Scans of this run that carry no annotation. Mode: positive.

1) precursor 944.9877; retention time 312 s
ions = {
    120.984: 685,
    175.047: 709,
    269.045: 999,
    280.136: 848,
    322.889: 685,
    329.199: 709,
    420.821: 639,
    501.149: 639,
    515.341: 639,
    753.892: 836,
    833.703: 709,
    847.043: 674,
    861.189: 628,
    944.982: 999
}

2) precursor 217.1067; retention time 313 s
ions = {
    80.950: 414,
    97.998: 342,
    111.119: 378,
    169.985: 507,
    194.981: 214,
    199.175: 414,
    217.105: 999
}

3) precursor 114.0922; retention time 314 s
ions = {
    87.736: 207,
    96.993: 301,
    114.093: 999
}

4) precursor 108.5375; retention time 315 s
ions = {
    80.151: 80,
    97.515: 999,
    98.511: 986
}

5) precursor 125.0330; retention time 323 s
ions = {
    92.014: 846,
    102.971: 694,
    108.043: 735,
    109.041: 541,
    125.030: 999
}

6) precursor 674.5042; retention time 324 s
ions = {
    80.946: 230,
    117.092: 346,
    194.964: 183,
    233.156: 189,
    233.183: 221,
    309.213: 218,
    338.109: 243,
    393.017: 205,
    407.301: 176,
    471.005: 173,
    497.919: 215,
    498.061: 173,
    657.473: 250,
    674.504: 999
}

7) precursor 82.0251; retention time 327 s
ions = {
    79.019: 999
}

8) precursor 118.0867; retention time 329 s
ions = {
    83.025: 139,
    100.111: 183,
    101.064: 133,
    112.150: 168,
    118.088: 999
}

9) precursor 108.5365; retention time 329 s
ions = {
    98.014: 999,
    99.010: 999
}

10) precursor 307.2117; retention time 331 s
ions = {
    121.014: 263,
    137.007: 618,
    153.002: 258,
    155.018: 290,
    171.018: 263,
    179.054: 269,
    205.101: 263,
    207.096: 274,
    217.089: 295,
    220.063: 403,
    223.116: 451,
    239.116: 290,
    289.195: 338,
    307.215: 999
}

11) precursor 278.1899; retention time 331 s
ions = {
    80.950: 411,
    81.073: 548,
    117.072: 405,
    149.028: 405,
    179.094: 490,
    191.144: 379,
    202.109: 333,
    218.056: 372,
    231.133: 411,
    233.128: 372,
    234.147: 300,
    256.009: 340,
    263.154: 359,
    278.188: 999
}

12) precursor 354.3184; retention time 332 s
ions = {
    122.058: 550,
    147.078: 385,
    210.062: 467,
    234.095: 678,
    250.882: 449,
    271.107: 440,
    288.938: 339,
    293.197: 312,
    312.108: 412,
    313.282: 550,
    331.304: 999,
    332.193: 321,
    332.265: 275,
    332.312: 284
}

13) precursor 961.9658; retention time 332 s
ions = {
    331.189: 251,
    382.857: 291,
    475.190: 231,
    485.012: 266,
    493.891: 241,
    548.083: 276,
    549.737: 321,
    649.393: 241,
    659.288: 236,
    768.955: 256,
    826.556: 266,
    922.006: 346,
    943.598: 356,
    959.961: 999
}

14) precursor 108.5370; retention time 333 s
ions = {
    97.027: 592,
    98.016: 659,
    98.511: 999
}

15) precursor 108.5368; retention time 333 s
ions = {
    81.070: 911,
    88.019: 806,
    96.009: 999,
    98.854: 280
}

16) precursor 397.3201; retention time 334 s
ions = {
    102.062: 305,
    130.056: 480,
    166.053: 305,
    184.997: 351,
    241.871: 534,
    262.928: 442,
    275.837: 313,
    297.179: 381,
    311.286: 442,
    321.326: 381,
    336.076: 336,
    356.861: 336,
    379.332: 961,
    397.322: 999
}

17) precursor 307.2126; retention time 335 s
ions = {
    115.106: 542,
    137.008: 411,
    139.005: 372,
    153.007: 842,
    171.015: 640,
    179.089: 327,
    186.998: 366,
    222.099: 320,
    223.119: 477,
    224.112: 405,
    241.152: 359,
    245.122: 353,
    289.171: 431,
    307.210: 999
}

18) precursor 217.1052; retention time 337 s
ions = {
    101.048: 419,
    112.005: 419,
    139.148: 559,
    141.082: 147,
    152.022: 161,
    153.967: 391,
    156.029: 133,
    161.138: 251,
    169.995: 531,
    177.012: 342,
    185.790: 42,
    194.099: 489,
    201.078: 370,
    217.107: 999
}

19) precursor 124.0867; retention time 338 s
ions = {
    82.023: 173,
    84.059: 195,
    107.070: 201,
    124.086: 999
}

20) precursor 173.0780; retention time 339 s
ions = {
    111.081: 620,
    122.019: 413,
    147.081: 362,
    149.954: 293,
    150.007: 474,
    156.061: 448,
    158.087: 422,
    160.868: 52,
    173.077: 999
}

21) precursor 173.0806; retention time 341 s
ions = {
    114.089: 352,
    131.117: 289,
    150.015: 439,
    155.166: 352,
    157.091: 162,
    173.077: 999
}

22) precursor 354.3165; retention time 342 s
ions = {
    145.063: 426,
    173.153: 591,
    175.113: 443,
    219.141: 669,
    268.896: 504,
    270.211: 634,
    286.022: 478,
    309.228: 434,
    331.298: 573,
    331.323: 504,
    332.308: 565,
    336.292: 521,
    352.239: 469,
    354.317: 999
}

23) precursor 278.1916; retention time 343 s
ions = {
    80.952: 776,
    91.053: 933,
    101.060: 526,
    116.001: 999,
    157.997: 631,
    172.996: 867,
    192.080: 250,
    205.106: 972,
    220.137: 710,
    221.155: 539,
    233.129: 460,
    236.122: 526,
    236.957: 578,
    260.051: 513
}

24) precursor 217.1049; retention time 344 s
ions = {
    82.958: 250,
    90.981: 323,
    117.956: 284,
    137.097: 151,
    152.904: 250,
    159.111: 164,
    167.022: 280,
    176.064: 319,
    193.007: 228,
    200.065: 220,
    200.107: 297,
    217.105: 999
}

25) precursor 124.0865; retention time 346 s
ions = {
    112.000: 205,
    124.086: 999
}

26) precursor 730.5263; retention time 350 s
ions = {
    117.089: 999,
    157.129: 516,
    190.949: 441,
    194.956: 450,
    227.200: 575,
    316.186: 558,
    369.162: 516,
    502.098: 441,
    524.115: 524,
    553.145: 383,
    572.118: 425,
    688.984: 383,
    716.490: 500,
    730.523: 724
}

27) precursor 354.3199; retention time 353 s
ions = {
    103.054: 521,
    111.115: 730,
    133.098: 487,
    147.086: 478,
    176.022: 495,
    177.139: 478,
    209.112: 478,
    251.201: 539,
    257.168: 608,
    313.300: 669,
    331.310: 999,
    332.290: 799,
    335.279: 530,
    354.318: 521
}

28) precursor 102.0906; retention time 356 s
ions = {
    88.024: 999,
    88.040: 697,
    97.028: 506,
    100.034: 457,
    102.093: 415
}

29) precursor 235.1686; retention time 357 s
ions = {
    153.140: 259,
    177.015: 286,
    179.102: 336,
    191.986: 91,
    192.946: 218,
    194.984: 145,
    195.158: 272,
    211.016: 377,
    217.106: 82,
    235.171: 999
}

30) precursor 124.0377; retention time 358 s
ions = {
    82.027: 244,
    89.898: 384,
    95.044: 347,
    95.059: 164,
    102.024: 37,
    107.072: 305,
    118.979: 146,
    124.036: 999
}

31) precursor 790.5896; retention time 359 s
ions = {
    227.209: 258,
    258.049: 244,
    358.136: 284,
    363.050: 226,
    371.163: 262,
    431.123: 231,
    439.151: 235,
    553.109: 262,
    626.181: 235,
    636.365: 249,
    687.034: 226,
    753.331: 253,
    787.605: 271,
    790.591: 999
}

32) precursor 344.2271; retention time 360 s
ions = {
    95.018: 605,
    97.009: 675,
    163.081: 999,
    211.146: 456,
    234.049: 482,
    240.233: 403,
    243.277: 394,
    247.230: 701,
    248.254: 438,
    251.077: 543,
    300.037: 447,
    324.029: 473,
    327.194: 543,
    328.201: 456
}

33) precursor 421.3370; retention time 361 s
ions = {
    112.036: 382,
    184.835: 330,
    213.077: 417,
    216.925: 495,
    221.179: 452,
    242.289: 478,
    280.119: 443,
    318.273: 356,
    333.799: 417,
    361.113: 356,
    361.272: 530,
    364.350: 495,
    383.359: 339,
    421.334: 999
}

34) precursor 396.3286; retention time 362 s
ions = {
    227.041: 257,
    268.853: 321,
    283.938: 232,
    296.295: 999,
    297.299: 277,
    299.235: 272,
    311.142: 336,
    338.268: 391,
    355.149: 282,
    362.228: 242,
    372.335: 292,
    379.309: 618,
    379.368: 297,
    394.200: 247
}

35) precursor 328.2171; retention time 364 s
ions = {
    85.116: 398,
    98.981: 999,
    111.123: 455,
    163.112: 430,
    221.093: 374,
    237.051: 471,
    267.200: 390,
    277.140: 430,
    284.170: 479,
    287.150: 374,
    289.154: 390,
    294.199: 382,
    307.206: 828,
    310.298: 366
}

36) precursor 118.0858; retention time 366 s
ions = {
    102.056: 115,
    118.086: 999
}

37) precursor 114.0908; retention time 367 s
ions = {
    114.056: 999,
    114.091: 615
}

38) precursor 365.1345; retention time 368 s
ions = {
    120.000: 110,
    129.049: 102,
    200.859: 115,
    204.877: 166,
    220.940: 135,
    229.745: 122,
    287.955: 150,
    288.202: 217,
    307.207: 110,
    342.897: 120,
    349.295: 122,
    351.244: 110,
    363.168: 143,
    365.139: 999
}

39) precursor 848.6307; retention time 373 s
ions = {
    117.088: 292,
    175.133: 233,
    286.870: 233,
    291.226: 284,
    303.757: 212,
    399.167: 216,
    561.215: 229,
    581.427: 216,
    605.674: 229,
    616.736: 229,
    787.197: 212,
    808.002: 296,
    808.994: 233,
    848.638: 999
}

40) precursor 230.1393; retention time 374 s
ions = {
    115.080: 268,
    214.080: 207,
    225.063: 256,
    225.761: 37,
    230.141: 999
}

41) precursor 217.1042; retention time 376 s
ions = {
    80.945: 234,
    85.063: 226,
    106.065: 255,
    115.095: 193,
    173.077: 164,
    175.000: 169,
    177.017: 312,
    209.123: 193,
    217.104: 999
}

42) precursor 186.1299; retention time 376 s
ions = {
    75.026: 504,
    84.956: 460,
    97.988: 460,
    118.970: 599,
    141.068: 652,
    146.967: 200,
    163.115: 999,
    164.116: 556,
    170.018: 565,
    171.103: 591,
    180.024: 391,
    181.127: 565,
    181.976: 452
}

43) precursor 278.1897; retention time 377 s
ions = {
    105.068: 999,
    111.094: 792,
    114.099: 682,
    135.050: 865,
    146.965: 731,
    149.023: 633,
    149.127: 682,
    183.023: 646,
    205.101: 926,
    206.082: 572,
    218.958: 548,
    233.059: 560,
    233.144: 439,
    239.137: 487
}

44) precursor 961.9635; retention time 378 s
ions = {
    129.056: 248,
    211.045: 316,
    313.032: 282,
    359.853: 316,
    370.294: 248,
    475.962: 293,
    535.402: 293,
    559.714: 243,
    631.975: 243,
    634.110: 322,
    657.345: 316,
    752.845: 254,
    922.004: 260,
    959.969: 999
}

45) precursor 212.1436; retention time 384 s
ions = {
    109.075: 231,
    145.051: 331,
    157.034: 206,
    182.913: 80,
    185.936: 176,
    193.012: 206,
    212.145: 999
}

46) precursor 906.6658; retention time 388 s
ions = {
    117.089: 564,
    175.130: 555,
    233.165: 518,
    254.821: 611,
    255.192: 555,
    291.057: 527,
    296.878: 462,
    331.038: 453,
    358.019: 509,
    383.145: 546,
    453.310: 555,
    772.901: 462,
    905.090: 546,
    906.653: 999
}

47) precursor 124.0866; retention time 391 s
ions = {
    88.027: 97,
    108.078: 58,
    112.030: 153,
    124.088: 999
}

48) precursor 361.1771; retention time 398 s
ions = {
    81.917: 32,
    93.073: 415,
    223.990: 237,
    226.957: 179,
    267.190: 347,
    297.111: 200,
    297.210: 195,
    301.151: 221,
    311.227: 174,
    323.268: 189,
    327.273: 279,
    328.266: 68,
    359.208: 131,
    361.173: 999
}

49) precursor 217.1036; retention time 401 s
ions = {
    111.115: 207,
    115.053: 224,
    146.015: 26,
    147.088: 168,
    175.031: 254,
    193.009: 220,
    199.080: 116,
    217.104: 999
}

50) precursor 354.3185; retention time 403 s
ions = {
    85.103: 138,
    107.035: 163,
    118.079: 168,
    149.026: 140,
    149.096: 299,
    153.081: 172,
    176.074: 165,
    245.200: 152,
    248.947: 145,
    313.291: 374,
    321.060: 147,
    331.304: 760,
    350.302: 154,
    354.322: 999
}

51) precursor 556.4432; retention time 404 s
ions = {
    133.091: 407,
    223.072: 264,
    229.047: 309,
    239.110: 255,
    257.247: 289,
    316.206: 284,
    345.209: 274,
    379.202: 264,
    405.085: 309,
    536.963: 323,
    539.413: 441,
    540.430: 509,
    554.453: 299,
    556.440: 999
}

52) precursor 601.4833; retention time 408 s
ions = {
    155.111: 282,
    167.992: 274,
    180.977: 248,
    198.017: 199,
    213.016: 203,
    228.998: 293,
    241.886: 199,
    249.084: 222,
    267.096: 259,
    269.101: 252,
    349.315: 203,
    367.262: 195,
    541.466: 248,
    601.485: 999
}

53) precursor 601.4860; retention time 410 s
ions = {
    124.038: 430,
    162.053: 553,
    165.124: 453,
    180.984: 622,
    197.029: 453,
    215.002: 415,
    223.033: 407,
    230.985: 423,
    247.010: 400,
    281.128: 522,
    284.079: 423,
    311.223: 438,
    513.362: 423,
    601.482: 999
}

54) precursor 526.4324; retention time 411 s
ions = {
    90.064: 477,
    95.084: 395,
    104.108: 440,
    177.110: 455,
    178.111: 447,
    184.074: 507,
    185.189: 425,
    212.848: 410,
    311.259: 418,
    327.212: 425,
    338.102: 410,
    478.829: 544,
    509.397: 999,
    526.430: 723
}

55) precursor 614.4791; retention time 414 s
ions = {
    117.081: 999,
    199.203: 985,
    254.821: 675,
    310.200: 760,
    312.255: 732,
    321.059: 900,
    434.858: 661,
    447.816: 830,
    458.816: 802,
    507.479: 661,
    535.223: 760,
    545.262: 774,
    553.294: 957,
    566.114: 830
}

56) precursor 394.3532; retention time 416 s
ions = {
    191.097: 360,
    195.121: 736,
    196.116: 443,
    247.015: 488,
    256.126: 458,
    257.244: 443,
    271.123: 421,
    271.274: 353,
    376.130: 556,
    377.317: 999,
    378.389: 390,
    379.306: 338,
    392.312: 676,
    394.358: 451
}

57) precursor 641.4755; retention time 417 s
ions = {
    137.002: 287,
    155.027: 252,
    171.009: 397,
    191.045: 208,
    205.953: 248,
    229.004: 208,
    267.151: 228,
    299.087: 232,
    311.276: 212,
    313.056: 216,
    353.344: 212,
    497.311: 299,
    636.083: 256,
    641.476: 999
}

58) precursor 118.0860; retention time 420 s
ions = {
    102.054: 43,
    108.952: 204,
    113.957: 164,
    118.085: 999
}

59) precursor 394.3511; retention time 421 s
ions = {
    89.060: 329,
    115.108: 335,
    133.084: 574,
    156.994: 389,
    175.002: 359,
    183.211: 317,
    195.124: 999,
    212.830: 365,
    268.925: 341,
    285.142: 305,
    335.188: 347,
    377.333: 526,
    378.358: 323,
    379.321: 592
}

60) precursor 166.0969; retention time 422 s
ions = {
    80.952: 188,
    84.868: 245,
    105.058: 188,
    108.006: 231,
    110.067: 210,
    123.079: 228,
    124.084: 690,
    125.068: 235,
    143.994: 203,
    148.083: 228,
    150.093: 156,
    151.010: 171,
    162.005: 167,
    166.097: 999
}

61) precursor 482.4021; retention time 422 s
ions = {
    89.059: 563,
    133.084: 572,
    167.043: 472,
    175.039: 599,
    237.891: 509,
    283.174: 745,
    295.117: 581,
    361.310: 509,
    367.930: 563,
    387.253: 490,
    427.203: 681,
    445.287: 599,
    465.361: 999,
    465.393: 681
}

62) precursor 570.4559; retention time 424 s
ions = {
    133.091: 232,
    159.111: 232,
    197.102: 176,
    229.013: 182,
    243.938: 195,
    265.164: 192,
    271.274: 192,
    382.103: 192,
    411.201: 235,
    491.403: 176,
    493.061: 179,
    553.433: 350,
    554.437: 216,
    570.457: 999
}

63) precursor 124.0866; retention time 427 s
ions = {
    88.029: 138,
    91.023: 37,
    107.064: 103,
    124.088: 999
}

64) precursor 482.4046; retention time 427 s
ions = {
    108.095: 429,
    111.112: 380,
    149.047: 514,
    207.093: 492,
    223.064: 844,
    224.066: 682,
    225.040: 668,
    255.272: 478,
    283.175: 443,
    297.078: 443,
    465.372: 929,
    467.393: 394,
    468.386: 415,
    482.401: 999
}

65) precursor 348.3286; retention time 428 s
ions = {
    101.058: 643,
    133.070: 449,
    133.089: 542,
    136.114: 643,
    137.009: 542,
    151.093: 440,
    230.134: 432,
    231.109: 525,
    239.091: 576,
    248.145: 466,
    329.293: 550,
    333.299: 999,
    334.319: 508,
    346.295: 500
}

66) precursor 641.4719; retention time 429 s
ions = {
    137.012: 999,
    168.041: 456,
    171.014: 480,
    187.126: 440,
    210.996: 448,
    214.987: 496,
    229.007: 440,
    349.216: 448,
    407.295: 582,
    434.974: 582,
    585.075: 433,
    601.495: 810,
    603.482: 559,
    641.472: 865
}

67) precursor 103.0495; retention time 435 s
ions = {
    84.956: 999,
    103.048: 746
}

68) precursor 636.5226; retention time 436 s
ions = {
    105.068: 427,
    171.124: 414,
    180.974: 388,
    194.990: 683,
    200.805: 427,
    230.985: 381,
    249.113: 329,
    293.875: 342,
    450.297: 368,
    601.493: 421,
    601.771: 335,
    602.506: 999,
    622.297: 361,
    633.444: 381
}

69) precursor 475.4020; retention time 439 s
ions = {
    137.011: 999,
    146.055: 496,
    154.004: 416,
    172.020: 400,
    173.012: 536,
    196.101: 400,
    207.099: 392,
    216.006: 431,
    253.050: 408,
    287.203: 567,
    333.262: 512,
    375.360: 456,
    409.199: 431,
    473.283: 679
}

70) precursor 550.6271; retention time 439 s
ions = {
    133.084: 433,
    210.050: 393,
    225.047: 366,
    245.038: 413,
    261.965: 393,
    267.171: 346,
    283.961: 433,
    293.142: 366,
    296.337: 353,
    346.183: 386,
    444.997: 366,
    490.728: 566,
    547.442: 400,
    550.623: 999
}

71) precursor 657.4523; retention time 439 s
ions = {
    136.079: 808,
    141.054: 793,
    152.999: 779,
    171.009: 837,
    172.014: 764,
    245.078: 690,
    281.108: 690,
    353.265: 690,
    361.139: 867,
    367.190: 896,
    391.307: 852,
    643.583: 690,
    644.584: 999,
    655.480: 749
}

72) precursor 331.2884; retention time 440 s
ions = {
    85.103: 527,
    95.086: 645,
    99.115: 536,
    135.061: 672,
    137.134: 636,
    150.073: 536,
    173.020: 545,
    176.032: 545,
    181.025: 490,
    239.238: 999,
    250.171: 509,
    277.136: 518,
    314.281: 581,
    314.310: 581
}

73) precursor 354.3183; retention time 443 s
ions = {
    97.048: 117,
    101.044: 115,
    117.076: 177,
    147.088: 119,
    224.943: 109,
    225.271: 115,
    230.143: 125,
    297.282: 120,
    313.295: 115,
    314.296: 208,
    331.302: 999,
    332.305: 495,
    349.309: 146,
    354.319: 741
}

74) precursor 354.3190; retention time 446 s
ions = {
    97.103: 172,
    99.061: 307,
    101.042: 162,
    103.062: 178,
    111.123: 180,
    113.076: 175,
    115.063: 167,
    161.099: 221,
    313.283: 312,
    331.301: 999,
    331.359: 175,
    332.309: 431,
    333.309: 253,
    354.319: 724
}

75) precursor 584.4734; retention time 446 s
ions = {
    133.088: 242,
    134.037: 251,
    283.251: 230,
    286.150: 280,
    357.823: 234,
    450.803: 276,
    497.294: 242,
    547.464: 285,
    553.453: 225,
    558.186: 225,
    568.443: 221,
    582.457: 230,
    582.899: 259,
    584.476: 999
}

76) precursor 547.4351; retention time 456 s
ions = {
    209.043: 999,
    210.059: 463,
    211.059: 572,
    221.137: 608,
    269.985: 536,
    287.971: 518,
    294.142: 545,
    298.347: 445,
    305.137: 545,
    382.953: 445,
    387.287: 527,
    466.511: 518,
    545.396: 463,
    547.439: 844
}

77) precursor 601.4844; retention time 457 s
ions = {
    137.132: 126,
    180.981: 215,
    194.994: 170,
    196.976: 136,
    198.991: 136,
    210.996: 176,
    211.990: 125,
    213.004: 160,
    229.002: 352,
    229.999: 187,
    247.018: 137,
    267.092: 224,
    466.215: 122,
    601.484: 999
}

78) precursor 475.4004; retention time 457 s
ions = {
    137.012: 823,
    171.017: 448,
    173.012: 470,
    215.160: 543,
    216.928: 514,
    221.102: 455,
    226.957: 441,
    239.109: 999,
    301.033: 455,
    307.104: 735,
    363.172: 478,
    420.237: 455,
    424.351: 485,
    475.400: 955
}

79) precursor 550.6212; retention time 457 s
ions = {
    92.979: 120,
    112.896: 113,
    209.049: 231,
    226.939: 86,
    241.964: 97,
    293.135: 95,
    298.345: 108,
    299.349: 90,
    306.138: 111,
    454.936: 88,
    526.971: 111,
    537.422: 93,
    542.397: 113,
    550.626: 999
}

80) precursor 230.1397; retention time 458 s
ions = {
    76.984: 30,
    123.998: 30,
    124.087: 66,
    147.858: 30,
    149.086: 249,
    184.181: 30,
    195.100: 177,
    211.129: 320,
    213.123: 294,
    230.140: 999
}

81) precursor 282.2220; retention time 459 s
ions = {
    97.097: 286,
    159.093: 37,
    236.039: 299,
    247.240: 299,
    265.264: 366,
    268.984: 268,
    282.224: 999
}

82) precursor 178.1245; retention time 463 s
ions = {
    101.038: 110,
    107.952: 440,
    119.049: 715,
    138.907: 550,
    178.122: 999
}

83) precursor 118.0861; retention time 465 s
ions = {
    117.886: 175,
    118.086: 999,
    118.120: 291
}

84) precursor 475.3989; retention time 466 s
ions = {
    121.008: 716,
    137.013: 999,
    139.033: 475,
    171.013: 850,
    173.007: 500,
    197.020: 558,
    223.115: 824,
    232.971: 616,
    282.095: 533,
    310.743: 600,
    363.205: 500,
    391.299: 741,
    391.327: 550,
    473.332: 591
}

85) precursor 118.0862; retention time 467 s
ions = {
    102.058: 349,
    118.086: 999
}

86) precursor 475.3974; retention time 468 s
ions = {
    121.017: 180,
    131.030: 177,
    137.006: 192,
    138.004: 217,
    140.024: 189,
    156.012: 192,
    167.043: 226,
    209.063: 223,
    234.208: 186,
    239.113: 226,
    407.304: 183,
    415.273: 183,
    419.257: 214,
    475.404: 999
}

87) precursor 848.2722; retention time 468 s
ions = {
    167.052: 347,
    260.914: 347,
    267.002: 459,
    268.007: 352,
    299.063: 331,
    325.000: 331,
    355.072: 999,
    357.065: 382,
    359.032: 326,
    371.102: 586,
    372.102: 443,
    429.097: 479,
    521.116: 372,
    848.260: 367
}

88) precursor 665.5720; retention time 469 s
ions = {
    137.012: 738,
    153.003: 999,
    213.008: 576,
    228.995: 522,
    292.218: 738,
    311.329: 558,
    339.291: 585,
    392.310: 585,
    561.413: 531,
    570.725: 603,
    617.931: 549,
    646.590: 882,
    662.410: 558,
    663.449: 657
}

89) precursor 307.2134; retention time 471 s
ions = {
    118.994: 491,
    137.013: 547,
    162.065: 571,
    171.018: 476,
    173.145: 460,
    179.147: 428,
    205.115: 555,
    207.123: 500,
    213.086: 420,
    221.143: 420,
    223.143: 412,
    250.143: 460,
    305.231: 436,
    307.213: 999
}

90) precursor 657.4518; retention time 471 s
ions = {
    158.975: 324,
    171.023: 324,
    195.003: 351,
    230.179: 362,
    237.100: 308,
    244.103: 335,
    378.335: 330,
    391.315: 481,
    604.906: 351,
    637.659: 324,
    643.593: 999,
    644.578: 330,
    655.508: 324,
    655.547: 378
}

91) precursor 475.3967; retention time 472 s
ions = {
    140.003: 278,
    153.004: 273,
    166.094: 268,
    168.044: 350,
    171.014: 319,
    172.015: 247,
    213.010: 263,
    241.119: 299,
    342.076: 247,
    472.261: 335,
    473.290: 345,
    473.353: 304,
    473.393: 340,
    475.401: 999
}

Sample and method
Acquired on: maXis
Run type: blank
Method: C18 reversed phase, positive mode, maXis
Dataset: Surferbiome Ireland
Tags: surfer, american gut
